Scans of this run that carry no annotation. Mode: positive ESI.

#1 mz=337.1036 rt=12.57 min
337.1066 (100), 335.2269 (7), 335.1249 (6), 313.8696 (9), 312.8753 (5), 311.8647 (9), 295.7709 (7), 272.8745 (10), 233.9003 (6), 218.1260 (7), 197.1214 (6), 196.8499 (8), 143.0613 (8), 128.0824 (7), 111.1155 (5), 101.0690 (7), 92.0440 (6)

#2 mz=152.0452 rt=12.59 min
152.0456 (100), 137.1021 (23), 133.0752 (20), 111.0773 (22), 110.0663 (22), 109.0650 (21)

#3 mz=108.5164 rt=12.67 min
99.9498 (48), 98.0111 (63), 97.0062 (100), 92.0467 (35)

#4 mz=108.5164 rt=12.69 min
107.0127 (36), 106.0125 (29), 98.0133 (100)

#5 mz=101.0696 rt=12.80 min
101.0703 (100), 98.0052 (13), 86.9846 (5), 85.0233 (3)

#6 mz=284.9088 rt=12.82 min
283.1912 (12), 281.9037 (27), 279.9063 (100), 273.0577 (14), 263.8913 (13), 262.8899 (20), 261.8966 (67), 258.8787 (11), 256.8879 (32), 253.9036 (14), 251.9081 (32), 251.8697 (13), 243.0569 (14), 239.8782 (10), 235.8906 (16), 233.8980 (40), 231.8663 (10), 230.8726 (18), 228.9053 (29), 220.8626 (20), 217.8815 (10), 215.8904 (13), 215.0873 (13), 210.8763 (22), 194.8743 (13), 178.0523 (10), 139.1119 (11), 128.1098 (12)

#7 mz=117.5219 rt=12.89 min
115.9621 (100), 93.9543 (72)

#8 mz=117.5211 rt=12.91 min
94.9448 (100), 76.9311 (100)

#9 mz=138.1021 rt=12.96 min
138.1029 (100), 123.0878 (8), 120.0793 (6), 116.9685 (5), 115.9608 (8), 111.0913 (10), 98.0941 (10), 96.0814 (9), 83.0576 (11), 80.9466 (7)

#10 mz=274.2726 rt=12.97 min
274.2753 (100), 255.1557 (8), 202.0872 (20), 132.9899 (9), 107.9634 (8), 83.0864 (9), 80.9479 (10)

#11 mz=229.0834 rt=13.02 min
229.0847 (100), 214.0500 (6), 213.0505 (7), 200.0330 (3), 188.9087 (6), 188.0457 (5), 187.0308 (9), 186.9778 (7), 185.0585 (5), 184.8888 (5), 181.9716 (11), 176.0381 (6), 175.0365 (38), 173.0968 (7), 169.0631 (5), 168.0500 (3), 163.9650 (22), 159.0442 (12), 155.0847 (5), 147.0415 (5), 141.9843 (7)

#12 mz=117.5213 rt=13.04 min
95.9524 (100), 76.9320 (70)

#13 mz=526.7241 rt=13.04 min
523.5941 (35), 496.7256 (6), 491.3440 (6), 483.0464 (6), 442.7351 (7), 434.2213 (8), 425.0909 (6), 410.9078 (10), 388.0982 (6), 388.0653 (6), 339.9724 (9), 339.1479 (6), 324.7230 (12), 287.9726 (7), 243.0974 (6), 242.8501 (6), 226.9512 (7), 226.9249 (6), 208.9084 (9), 191.9039 (6), 190.8991 (100), 184.8826 (10), 179.0717 (13), 162.9057 (18), 162.8536 (10), 158.9612 (9), 133.9791 (8), 85.0992 (6)

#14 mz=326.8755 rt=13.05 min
311.1196 (16), 302.9218 (30), 284.9034 (34), 283.1773 (12), 281.8917 (25), 280.9073 (24), 279.9011 (53), 268.0548 (11), 264.0114 (11), 263.8851 (22), 262.8917 (19), 261.9305 (18), 261.8935 (100), 256.8891 (22), 255.0681 (13), 251.9102 (36), 243.8844 (24), 239.8776 (12), 238.8761 (31), 233.8974 (35), 230.8894 (12), 230.8631 (12), 228.8921 (35), 217.9027 (14), 210.8765 (19), 158.9617 (45), 118.9547 (14), 116.9733 (27)

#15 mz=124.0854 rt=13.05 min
124.0853 (100), 124.0310 (1), 123.9603 (1), 123.0899 (10), 123.0526 (1)

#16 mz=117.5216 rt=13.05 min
112.9556 (100)

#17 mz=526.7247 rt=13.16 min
524.8654 (6), 524.8138 (9), 523.6037 (32), 486.8634 (7), 462.7091 (5), 446.7128 (8), 400.7236 (5), 362.1682 (8), 356.9698 (5), 340.8493 (5), 324.8087 (7), 321.8677 (6), 288.0840 (5), 284.8107 (8), 280.8927 (5), 242.8505 (8), 218.8977 (6), 216.9864 (5), 209.8714 (6), 208.9094 (18), 190.9014 (100), 190.8601 (8), 184.8828 (6), 175.0348 (11), 152.0786 (7), 138.0499 (5), 107.9667 (6), 80.9435 (6)

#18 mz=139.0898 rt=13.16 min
125.9715 (59), 121.0747 (100), 116.9729 (83), 111.0903 (52), 111.0552 (46), 98.0523 (54)

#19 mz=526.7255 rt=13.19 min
524.5999 (16), 524.1443 (15), 523.6067 (55), 492.7021 (9), 465.9781 (9), 463.7599 (7), 456.8421 (9), 390.9854 (10), 362.9939 (8), 356.1933 (8), 342.8807 (7), 292.0323 (8), 291.7492 (7), 284.8155 (7), 271.0716 (8), 231.9239 (8), 208.9102 (24), 205.0596 (7), 192.8964 (6), 191.9039 (13), 190.8986 (100), 188.9075 (17), 184.8865 (7), 158.9597 (9), 147.9112 (6), 122.9921 (6), 90.9771 (7), 87.0424 (8)

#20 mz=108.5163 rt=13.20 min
106.0135 (31), 100.0106 (72), 98.0118 (49), 97.0118 (100)

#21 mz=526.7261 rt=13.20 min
524.9262 (9), 524.6077 (35), 523.8439 (11), 523.6037 (16), 481.3381 (12), 479.7585 (12), 456.8732 (9), 432.0087 (11), 414.7077 (10), 363.8143 (14), 355.9048 (9), 344.7355 (9), 337.0294 (8), 286.8874 (9), 268.9663 (10), 266.1199 (8), 220.8677 (14), 209.9155 (8), 208.9101 (23), 199.0908 (9), 191.9063 (9), 190.8991 (100), 188.9025 (18), 188.1373 (8), 184.8920 (17), 174.0942 (11), 117.9591 (10), 107.9660 (8)

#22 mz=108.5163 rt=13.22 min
97.0043 (100)

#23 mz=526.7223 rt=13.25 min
524.6720 (9), 524.6077 (15), 523.6095 (44), 501.9610 (10), 455.6923 (8), 428.8367 (10), 412.1574 (10), 394.8489 (8), 359.2108 (15), 357.1075 (9), 353.0383 (9), 329.1399 (9), 325.3065 (9), 298.3417 (9), 297.1203 (10), 277.8801 (8), 263.7951 (7), 244.8246 (8), 232.0565 (10), 208.9121 (20), 206.8922 (10), 191.8993 (22), 191.0876 (10), 190.9537 (7), 190.8997 (100), 180.9153 (7), 107.9639 (7), 80.9453 (15)

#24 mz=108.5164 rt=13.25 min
108.5156 (100), 99.5114 (23)

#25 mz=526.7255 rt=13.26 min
524.0033 (8), 523.6063 (13), 500.8177 (5), 489.2712 (7), 411.1388 (5), 371.7459 (5), 362.9242 (5), 358.9532 (5), 358.8094 (10), 356.8674 (5), 286.7896 (7), 284.8110 (4), 265.9716 (6), 252.8699 (5), 226.9478 (5), 208.9121 (6), 193.0807 (9), 193.0434 (6), 192.9018 (5), 192.1206 (5), 191.8983 (21), 191.0691 (5), 190.8987 (100), 184.8871 (8), 178.1123 (6), 177.0107 (10), 172.9125 (6), 80.9455 (5)

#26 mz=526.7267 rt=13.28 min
524.6055 (9), 523.5966 (22), 508.0426 (8), 506.9543 (6), 488.6798 (8), 440.7997 (7), 439.7151 (9), 384.7482 (7), 370.6979 (10), 366.9872 (6), 341.0724 (6), 330.7936 (7), 311.1472 (5), 303.8733 (7), 293.8951 (6), 260.8563 (5), 243.8480 (7), 242.8289 (6), 233.9159 (7), 231.9321 (11), 217.0500 (9), 212.0085 (5), 208.9090 (47), 198.8799 (6), 191.9041 (11), 190.8999 (100), 113.1318 (9), 90.9750 (16)

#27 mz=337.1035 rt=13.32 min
337.1049 (100), 335.2020 (8), 322.3238 (4), 285.1335 (8), 270.8413 (7), 268.2432 (6), 254.9734 (11), 254.0906 (10), 213.0021 (6), 196.0584 (6), 184.0479 (9), 162.9082 (10), 158.9618 (6), 82.9423 (10)

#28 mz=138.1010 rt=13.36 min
138.1011 (100), 122.0968 (6), 122.0578 (6), 116.9676 (5), 110.0595 (7), 96.0438 (6), 80.9449 (21), 80.0484 (5)

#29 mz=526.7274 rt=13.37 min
525.2197 (12), 525.0850 (11), 524.6033 (35), 524.2586 (11), 523.6043 (53), 487.6974 (9), 486.8336 (13), 423.7863 (10), 410.7893 (10), 386.9835 (9), 358.8062 (17), 354.8929 (11), 342.7704 (10), 336.9552 (10), 300.8598 (10), 286.8064 (10), 220.9773 (11), 210.9090 (9), 209.9145 (17), 208.9079 (18), 208.8866 (9), 193.0673 (11), 192.8987 (11), 191.9028 (19), 190.9011 (100), 184.8872 (9), 183.9915 (10), 133.0343 (12)

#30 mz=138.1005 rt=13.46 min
138.1014 (100), 119.0571 (6), 116.9697 (14), 108.0679 (6), 98.0613 (10), 97.0758 (20)

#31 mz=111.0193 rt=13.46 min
111.0209 (5), 109.0159 (12), 107.0104 (11), 107.0001 (10), 106.0147 (43), 105.9898 (6), 100.9534 (7), 100.9406 (5), 100.0153 (5), 99.9643 (3), 99.8674 (3), 98.0065 (24), 97.9864 (6), 97.0086 (100), 90.9393 (8), 89.0009 (14), 88.0031 (27), 79.0002 (14)

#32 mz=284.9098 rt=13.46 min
281.8969 (14), 281.8581 (22), 279.9030 (30), 279.8361 (12), 277.9053 (14), 273.0591 (14), 262.8931 (11), 261.8898 (100), 258.8729 (10), 256.8906 (16), 251.9125 (12), 243.8796 (17), 240.8757 (11), 240.1220 (11), 238.8836 (29), 234.8928 (14), 233.9002 (29), 229.1164 (11), 229.0511 (10), 228.8840 (20), 221.1942 (15), 215.8548 (16), 210.8810 (15), 201.1232 (10), 182.0374 (14), 146.9362 (12), 122.0774 (12), 116.9694 (33)

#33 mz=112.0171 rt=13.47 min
112.0165 (10), 110.0129 (5), 109.0141 (26), 107.0123 (33), 106.9556 (5), 106.0131 (64), 104.9523 (5), 101.0137 (7), 100.0880 (4), 99.0054 (3), 98.0062 (57), 97.0088 (100), 89.0019 (15), 88.1185 (5), 88.0701 (3), 88.0425 (3), 88.0033 (39), 78.9956 (12)

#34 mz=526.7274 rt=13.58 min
524.5573 (7), 524.1642 (10), 523.5961 (42), 487.9641 (10), 485.9835 (14), 479.2677 (12), 466.2081 (8), 460.7648 (9), 400.7675 (9), 357.1359 (8), 354.9672 (7), 339.0169 (7), 337.0505 (7), 318.9785 (9), 303.9372 (10), 300.8336 (8), 284.8173 (7), 267.0462 (8), 208.8987 (10), 205.0863 (8), 192.8961 (21), 191.8983 (12), 190.9004 (100), 190.8665 (9), 167.0817 (7), 148.0057 (7), 107.9604 (10), 90.9769 (11)

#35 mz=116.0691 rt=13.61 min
116.0682 (100), 110.9587 (5), 76.9327 (7)

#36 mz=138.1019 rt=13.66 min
138.0997 (100), 126.9660 (6), 122.1002 (7), 119.9539 (6), 116.9718 (10), 110.0612 (12), 98.0584 (5), 80.9440 (10)

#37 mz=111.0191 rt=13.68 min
111.0178 (7), 109.0167 (26), 108.0379 (5), 107.0112 (34), 106.9940 (8), 106.0144 (55), 101.0057 (10), 100.0114 (14), 98.0069 (20), 97.0089 (100), 93.0457 (5), 88.0039 (67)

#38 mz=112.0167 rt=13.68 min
110.0176 (6), 109.0181 (13), 108.9429 (4), 107.0123 (33), 106.1297 (8), 106.0131 (100), 101.0072 (6), 100.0109 (12), 98.8796 (3), 98.0359 (6), 98.0067 (26), 97.0101 (73), 89.0978 (10), 89.0014 (34), 88.0051 (74), 84.9452 (6)

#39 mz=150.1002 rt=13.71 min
150.1009 (100), 133.0752 (17), 132.0744 (10), 124.0831 (15), 122.0684 (15), 108.0551 (26), 82.9458 (7), 80.9468 (25)

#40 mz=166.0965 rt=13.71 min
166.1004 (100), 150.1176 (17), 149.1118 (10), 148.0869 (26), 147.0874 (16), 133.9760 (13), 126.0800 (13), 125.0971 (11), 125.0807 (16), 124.0838 (71), 108.0787 (11), 107.9585 (7), 82.9432 (12), 80.9512 (19)

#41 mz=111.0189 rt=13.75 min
109.0156 (6), 107.0103 (9), 106.0140 (60), 105.9470 (2), 103.9425 (4), 102.9498 (3), 100.0121 (7), 99.9072 (4), 98.0052 (26), 97.0088 (100), 89.0024 (5), 88.0030 (46), 79.0006 (7)

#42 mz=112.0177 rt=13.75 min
110.0145 (12), 109.0184 (6), 108.0107 (14), 107.0112 (25), 106.0143 (75), 101.0076 (5), 97.0087 (100), 89.0001 (6), 88.0038 (53)

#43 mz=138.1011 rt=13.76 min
138.1017 (100), 122.0697 (5), 116.9723 (23), 96.0529 (13), 87.1036 (15), 80.9444 (8), 78.9244 (5)

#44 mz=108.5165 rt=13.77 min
101.0103 (100), 97.0052 (87)

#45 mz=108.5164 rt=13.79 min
106.0128 (89), 92.0467 (66), 88.0043 (100)

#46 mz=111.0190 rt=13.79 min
111.0190 (17), 109.0211 (7), 108.9330 (6), 107.0097 (27), 106.0134 (57), 101.0120 (9), 99.0032 (7), 98.0080 (9), 97.1119 (6), 97.0078 (100), 88.0033 (32)

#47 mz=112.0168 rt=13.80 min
110.0665 (3), 109.0206 (10), 108.0081 (5), 107.0125 (18), 106.0365 (6), 106.0107 (23), 101.9443 (6), 100.0115 (7), 99.0009 (2), 98.0057 (14), 97.0099 (100), 90.0001 (6), 89.0021 (12), 88.0035 (36)

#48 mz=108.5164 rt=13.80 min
108.5178 (74), 99.5122 (100)

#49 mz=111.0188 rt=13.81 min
111.0174 (15), 109.0170 (30), 108.1226 (7), 107.0122 (9), 106.0135 (57), 105.9751 (9), 103.9406 (7), 102.9550 (5), 98.0115 (8), 97.0431 (7), 97.0079 (100), 94.8997 (6), 89.0016 (5), 88.0039 (32), 78.9971 (10)

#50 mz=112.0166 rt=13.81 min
112.0155 (6), 110.0185 (7), 109.0153 (39), 108.0126 (11), 107.0103 (32), 106.0144 (59), 105.9347 (6), 101.0124 (12), 100.0151 (6), 98.0657 (9), 98.0061 (26), 97.0079 (100), 89.9966 (8), 88.0028 (39), 86.0588 (5), 78.9964 (7)

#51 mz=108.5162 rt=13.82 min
108.5148 (100), 98.9474 (36)

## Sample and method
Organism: Citrus sinensis
Acquired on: maXis 4G
Preparation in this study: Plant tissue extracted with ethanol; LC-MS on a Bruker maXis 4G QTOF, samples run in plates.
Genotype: rootstock: Sour Orange
Hlb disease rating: 3
Strain: Parson Brown
Health: Sick
Material: Budwood
Project: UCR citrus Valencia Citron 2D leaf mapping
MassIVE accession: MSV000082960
